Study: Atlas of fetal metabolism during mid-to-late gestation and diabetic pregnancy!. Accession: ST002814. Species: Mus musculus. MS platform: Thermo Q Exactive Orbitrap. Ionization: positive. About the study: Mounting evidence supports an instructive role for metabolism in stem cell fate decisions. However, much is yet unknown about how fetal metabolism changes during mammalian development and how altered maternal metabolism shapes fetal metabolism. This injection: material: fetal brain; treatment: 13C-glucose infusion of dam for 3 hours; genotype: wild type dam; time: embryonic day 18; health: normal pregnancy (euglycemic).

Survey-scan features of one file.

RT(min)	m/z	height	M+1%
18.28	118.0908	4.1e3	-
18.28	171.1202	3.7e3	-
18.34	234.9174	7.7e3	-
18.34	161.9985	5.1e3	-
18.34	274.9355	4.6e3	-
18.34	240.1704	4.2e3	-
18.34	160.1079	3.9e3	-
18.34	189.1229	3.6e3	-
18.40	212.1759	5.4e4	-
18.40	422.8630	7.1e3	-
18.40	250.9329	5.1e3	-
18.40	358.8875	3.8e3	-
18.40	161.0919	3.6e3	-
18.46	186.9438	4.6e4	13
18.46	212.1353	1.1e4	-
18.46	268.8928	1.1e4	-
18.46	262.9376	6.5e3	-
18.52	128.9535	7.9e4	-
18.52	168.9458	3.5e4	-
18.52	212.1084	1.2e4	-
18.52	292.9075	5.8e3	-
18.52	340.0404	3.4e3	-
18.58	226.9360	1.8e4	-
18.58	142.9479	1.8e4	-
18.58	164.9299	9.8e3	-
18.58	126.0526	7.3e3	-
18.58	106.9718	6.2e3	-
18.58	306.9277	5.8e3	-
18.58	319.9289	4.7e3	-
18.58	419.8913	4.4e3	-
18.58	142.1225	4.1e3	-
18.64	212.1284	4.5e4	-
18.64	384.9044	6.8e3	-
18.64	206.9434	6.7e3	-
18.64	264.9332	4.1e3	-
18.64	103.0869	3.5e3	-
18.70	296.0506	4.5e3	-
18.76	244.9333	4.1e3	-
18.76	154.0860	3.9e3	-
18.76	205.1181	3.9e3	-
18.76	112.0759	3.6e3	-
18.82	218.9483	1.8e4	-
18.82	144.0428	6.5e3	-
18.82	122.9699	5.4e3	-
18.82	278.9274	4.7e3	-
18.82	180.9638	4.7e3	-
18.82	156.9904	4.6e3	-
18.82	80.0251	4.5e3	-
18.82	113.0712	4.3e3	-
18.82	232.1175	3.8e3	-
18.82	370.2326	3.3e3	-
18.88	162.0704	1.2e4	-
18.88	228.9504	1.0e4	-
18.88	164.1281	4.5e3	-
18.88	298.9211	4.3e3	-
18.88	171.0537	3.9e3	-
18.88	187.1075	3.9e3	-
18.88	118.0908	3.8e3	-
18.88	138.0661	3.8e3	-
18.94	203.9555	3.0e4	-
18.94	296.9254	2.1e4	-
18.94	362.8969	7.6e3	-
18.94	188.9413	7.1e3	-
18.94	118.0525	6.3e3	-
18.94	104.0428	4.1e3	-
18.94	172.1694	3.5e3	-
19.00	120.9723	4.7e4	-
19.00	202.9214	3.7e4	-
19.00	222.9458	7.4e3	-
19.00	406.8866	6.7e3	-
19.00	321.9120	6.0e3	-
19.05	162.9288	3.9e4	-
19.05	171.9926	4.8e3	-
19.05	415.9158	3.7e3	-
19.05	116.1072	3.5e3	-
19.05	180.1017	3.5e3	-
19.05	200.1642	3.4e3	-
19.12	177.9934	7.5e3	-
19.12	240.0476	6.8e3	-
19.12	223.9539	5.6e3	-
19.12	161.0500	5.0e3	-
19.12	356.8890	4.4e3	-
19.17	180.0026	9.5e3	-
19.17	198.9615	8.6e3	-
19.23	140.9713	2.3e4	-
19.23	151.0864	4.3e3	-
19.23	419.8913	4.2e3	-
19.29	212.1763	6.2e4	-
19.29	171.1719	5.0e3	-
19.29	104.0990	5.0e3	-
19.29	206.1022	4.9e3	-
19.29	286.2006	3.7e3	-
19.41	212.0510	1.2e4	-
19.41	538.8382	5.1e3	-
19.41	160.1079	4.2e3	-
19.41	189.1229	3.6e3	-
19.41	87.0445	3.5e3	-
19.47	143.0394	1.4e5	-
19.47	219.9825	3.4e4	-
19.47	142.0054	2.1e4	-
19.47	162.0758	8.5e3	-
19.47	258.9280	5.4e3	-
19.47	288.1950	3.8e3	-
19.53	212.1796	2.5e4	-
19.53	195.9739	9.1e3	-
19.53	257.9668	6.6e3	-
19.53	405.1985	5.0e3	-
19.53	100.0396	4.2e3	-
19.59	212.1260	3.9e4	-
19.59	212.0155	3.7e4	-
19.59	274.9434	1.9e4	-
19.59	340.9149	1.6e4	-
19.59	196.9666	1.2e4	-
19.59	184.9611	7.2e3	-
19.59	225.1225	4.2e3	-
19.64	300.9225	1.2e4	-
19.64	259.9622	7.5e3	-
19.64	217.9495	7.0e3	-
19.64	447.3457	4.2e3	-
19.64	171.1203	3.8e3	-
19.70	212.0690	7.1e3	-
19.70	195.0050	4.3e3	-
19.70	200.9505	4.3e3	-
19.70	127.0753	3.5e3	-
19.70	397.9062	3.5e3	-
19.76	274.9587	7.1e3	-
19.82	453.9020	1.1e4	-
19.82	113.0711	4.4e3	-
19.82	84.0813	4.0e3	-
19.82	240.1700	3.5e3	-
19.88	216.1228	4.0e3	-
19.94	415.9154	4.4e3	-
19.94	400.8814	3.6e3	-
19.99	84.0449	4.5e3	-
19.99	220.1772	4.2e3	-
19.99	232.1175	4.0e3	-
19.99	206.1387	3.9e3	-
20.05	212.1281	4.8e4	-
20.05	212.0743	1.2e4	-
20.11	205.1181	3.8e3	-
20.11	219.9291	3.6e3	-
20.17	294.0245	7.6e3	-
20.17	102.0133	6.8e3	-
20.17	164.0245	4.2e3	-
20.17	214.9389	3.4e3	-
20.23	212.0778	7.7e3	-
20.23	212.1209	6.5e3	-
20.23	360.9014	5.3e3	-
20.23	184.1332	4.5e3	-
20.23	160.1078	3.7e3	-
20.29	273.9594	5.6e4	-
20.29	188.0242	3.9e3	-
20.29	224.0754	3.9e3	-
20.29	370.2327	3.8e3	-
20.29	200.2009	3.3e3	-
20.35	274.9932	2.9e4	-
20.35	199.0141	5.2e3	-
20.35	171.0883	5.2e3	-
20.35	201.9727	4.8e3	-
20.35	154.0860	4.2e3	-
20.35	419.8910	4.1e3	-
20.40	89.1078	8.3e4	-
20.40	212.1796	3.6e4	-
20.40	212.1370	1.4e4	-
20.40	359.9211	1.0e4	-
20.40	136.0756	5.2e3	-
20.40	421.3210	3.7e3	-
20.40	355.9457	3.5e3	-
20.46	187.1076	4.4e3	-
20.46	207.0726	3.9e3	-
20.46	240.1702	3.9e3	-
20.52	212.0113	4.9e4	-
20.52	216.0476	1.2e4	-
20.52	212.1173	6.7e3	-
20.52	188.0917	4.4e3	-
20.57	277.9569	1.3e4	-
20.57	237.0009	5.1e3	-
20.57	313.9541	4.7e3	-
20.57	216.1594	3.9e3	-
20.57	445.0543	3.9e3	-
20.57	138.0661	3.8e3	-
20.63	212.0626	5.2e4	-
20.63	269.0039	2.0e4	-
20.63	72.0814	1.9e4	-
20.63	212.1114	1.2e4	-
20.63	337.9396	1.1e4	-
20.63	437.9240	8.8e3	-
20.63	223.0501	6.2e3	-
20.63	198.0164	5.7e3	-
20.63	223.9798	5.5e3	-
20.63	235.9773	5.2e3	-
20.63	201.0297	4.0e3	-
20.63	151.0864	3.8e3	-
20.63	200.9505	3.3e3	-
20.69	239.1485	4.7e3	-
20.69	104.0826	3.8e3	-
20.69	101.0600	3.7e3	-
20.75	212.1279	5.1e4	-
20.75	212.0780	8.6e3	-
20.75	118.1003	6.1e3	-
20.81	212.0688	7.2e3	-
20.81	437.8979	6.8e3	-
20.87	195.9826	3.4e4	-
20.87	76.0399	2.3e4	-
20.87	281.9699	7.8e3	-
20.87	299.9556	4.7e3	-
20.87	116.1072	4.1e3	-
20.87	139.9820	3.6e3	-
20.92	120.0237	1.5e4	-
20.99	212.1731	2.6e4	-
20.99	215.9732	1.6e4	-
21.04	90.1111	4.9e3	-
21.04	189.1229	4.1e3	-
21.10	133.0971	1.1e4	-
21.10	165.0702	7.2e3	-
21.10	278.9275	3.9e3	-
21.16	251.9776	2.5e4	-
21.16	212.1244	1.7e4	-
21.16	157.0283	1.4e4	-
21.16	212.0732	1.1e4	-
21.16	217.0066	6.3e3	-
21.16	191.0272	5.9e3	-
21.16	277.9701	4.4e3	-
21.16	143.0107	4.4e3	-
21.16	174.1487	4.3e3	-
21.16	359.9469	4.1e3	-
21.16	232.1177	3.9e3	-
21.16	183.0271	3.7e3	-
21.16	294.0554	3.3e3	-
21.16	271.2261	3.2e3	-
21.21	188.1754	1.8e4	-
21.21	124.0412	1.3e4	-
21.21	185.1535	3.8e3	-
21.27	139.0177	1.6e5	5
21.27	197.0166	8.9e4	-
21.27	169.0856	4.8e3	-
21.27	159.1014	4.5e3	-
21.27	187.1325	4.0e3	-
21.27	87.0445	3.6e3	-
21.33	271.0898	4.5e3	-
21.39	212.1730	3.0e4	-
21.39	285.1994	5.0e3	-
21.39	378.8732	4.0e3	-
21.45	198.0007	3.6e4	-
21.45	162.0451	1.2e4	-
21.45	203.0062	9.2e3	-
21.45	400.8815	4.7e3	-
21.45	428.2742	4.1e3	-
21.45	216.1228	4.0e3	-
21.45	286.2006	4.0e3	-
21.51	163.0292	1.9e4	-
21.51	174.0131	8.6e3	-
21.51	260.9426	5.0e3	-
21.51	154.0860	4.2e3	-
21.57	212.1787	4.4e4	-
21.57	199.9958	2.5e4	-
21.57	447.3456	4.0e3	-
21.57	175.1075	3.3e3	-
21.63	156.0025	1.4e4	-
21.63	179.0274	7.3e3	-
21.63	263.9599	6.4e3	-
21.63	218.9839	6.4e3	-
21.63	275.9561	5.5e3	-
21.63	117.0912	4.7e3	-
21.63	177.0544	4.3e3	-
21.63	352.9367	4.0e3	-
21.68	375.9244	8.3e3	-
21.68	155.9900	7.8e3	-
21.68	308.9989	4.4e3	-
21.68	355.9456	3.5e3	-
21.74	164.0244	5.8e3	-
21.79	212.1763	5.9e4	-
21.79	178.9685	1.4e4	-
21.79	282.9246	6.6e3	-
21.79	207.0727	4.5e3	-
21.79	104.0991	4.3e3	-
21.79	348.9776	3.9e3	-
21.79	397.9061	3.7e3	-
21.85	247.9825	2.1e4	-
21.85	199.9798	1.1e4	-
21.85	245.0194	1.0e4	-
21.85	419.9142	9.9e3	-
21.85	171.1722	6.2e3	-
21.85	171.0880	5.6e3	-
21.85	101.0600	4.5e3	-
21.85	227.0622	4.3e3	-
21.85	80.0251	4.2e3	-
21.85	88.0583	3.7e3	-
21.85	216.1592	3.6e3	-
21.85	313.9823	3.4e3	-
21.91	212.0608	5.2e4	7
21.91	325.9597	1.1e4	-
21.91	335.9062	5.4e3	-
21.91	164.1280	4.4e3	-
21.91	104.0592	3.6e3	-
21.97	250.9936	4.4e4	-
21.97	145.0187	2.0e4	-
21.97	403.9369	1.3e4	-
21.97	143.0483	9.9e3	-
21.97	142.0516	7.4e3	-
21.97	188.0240	6.2e3	-
21.97	297.9475	5.6e3	-
21.97	201.9933	3.7e3	-
21.97	161.0919	3.7e3	-
21.97	445.0539	3.2e3	-
22.03	119.0397	1.2e5	-
22.03	180.0863	6.8e3	-
22.03	304.9859	6.3e3	-
22.03	220.1772	4.4e3	-
22.03	226.0971	3.5e3	-
22.08	121.0189	2.7e4	-
22.08	82.0143	6.7e3	-
22.08	204.1594	4.4e3	-
22.08	116.1072	4.3e3	-
22.08	132.0767	4.0e3	-
22.14	173.0167	3.5e4	-
22.14	195.9771	8.8e3	-
22.14	143.0301	8.1e3	-
22.20	212.1739	4.3e4	-
22.20	260.9969	1.1e4	-
22.20	118.0057	6.0e3	-
22.20	118.1001	4.9e3	-
22.25	233.9672	1.8e4	-
22.25	168.0435	1.4e4	-
22.25	251.9928	6.2e3	-
22.25	277.0943	4.8e3	-
22.25	112.0759	3.6e3	-
22.31	212.0107	4.8e4	-
22.31	174.0007	3.1e4	-
22.31	139.0292	1.3e4	-
22.31	341.9370	6.6e3	-
22.31	138.0704	5.3e3	-
22.31	171.0534	4.3e3	-
22.31	201.0297	4.1e3	-
22.31	288.1950	4.0e3	-
22.37	95.0400	1.5e4	-
22.37	203.9932	1.2e4	-
22.37	196.0392	5.1e3	-
22.37	186.0359	4.7e3	-
22.37	285.1993	4.7e3	-
22.43	219.9708	9.0e3	-
22.49	282.9724	1.0e4	-
22.49	212.9853	5.8e3	-
22.55	140.9969	1.8e4	-
22.55	198.0968	1.4e4	-
22.55	180.0616	9.2e3	-
22.55	159.0075	8.1e3	-
22.55	100.0247	7.7e3	-
22.55	175.1075	3.4e3	-
22.60	166.0460	1.0e5	12
22.60	182.0234	7.0e4	6
22.60	97.9917	5.1e4	-
22.60	96.9577	1.8e4	-
22.60	239.9637	1.8e4	-
22.60	304.9362	1.3e4	-
22.60	312.9995	1.1e4	-
22.60	116.0021	8.0e3	-
22.60	225.0199	7.7e3	-
22.60	267.9760	7.2e3	-
22.60	183.0977	6.5e3	-
22.60	125.0194	5.9e3	-
22.60	139.9819	5.5e3	-
22.60	224.0754	5.3e3	-
22.60	195.0050	4.6e3	-
22.60	207.0728	4.4e3	-
22.60	201.1233	4.4e3	-
22.60	159.1015	4.1e3	-
22.60	277.9724	4.0e3	-
22.60	185.0769	3.7e3	-
22.66	141.0507	6.5e4	-
22.66	122.0064	5.3e4	-
22.66	197.0085	2.2e4	-
22.66	136.9497	1.9e4	-
22.66	240.9975	1.1e4	-
22.66	223.9859	1.0e4	-
22.66	220.9191	7.6e3	-
22.66	155.9816	6.9e3	-
22.66	260.9116	6.5e3	-
22.66	328.9775	5.9e3	-
22.66	221.0229	5.6e3	-
22.66	237.0008	5.5e3	-
22.66	256.9753	4.3e3	-
22.66	200.9319	4.2e3	-
22.66	154.9475	3.9e3	-
22.71	137.9837	5.4e4	-
22.71	274.0564	2.7e4	-
22.71	275.0903	2.4e4	-
22.71	163.0326	2.0e4	-
22.71	291.0679	2.0e4	-
22.71	165.0673	1.9e4	-
22.71	290.0339	1.7e4	-
22.71	153.0908	6.1e3	-
22.77	257.1528	7.4e4	-
22.77	212.0865	4.8e4	-
22.77	212.0810	2.1e4	-
22.77	202.0683	1.0e4	-
22.77	212.0721	9.0e3	-
22.83	284.1961	4.7e4	-
22.83	351.9365	3.9e4	-
22.83	339.2634	3.7e4	-
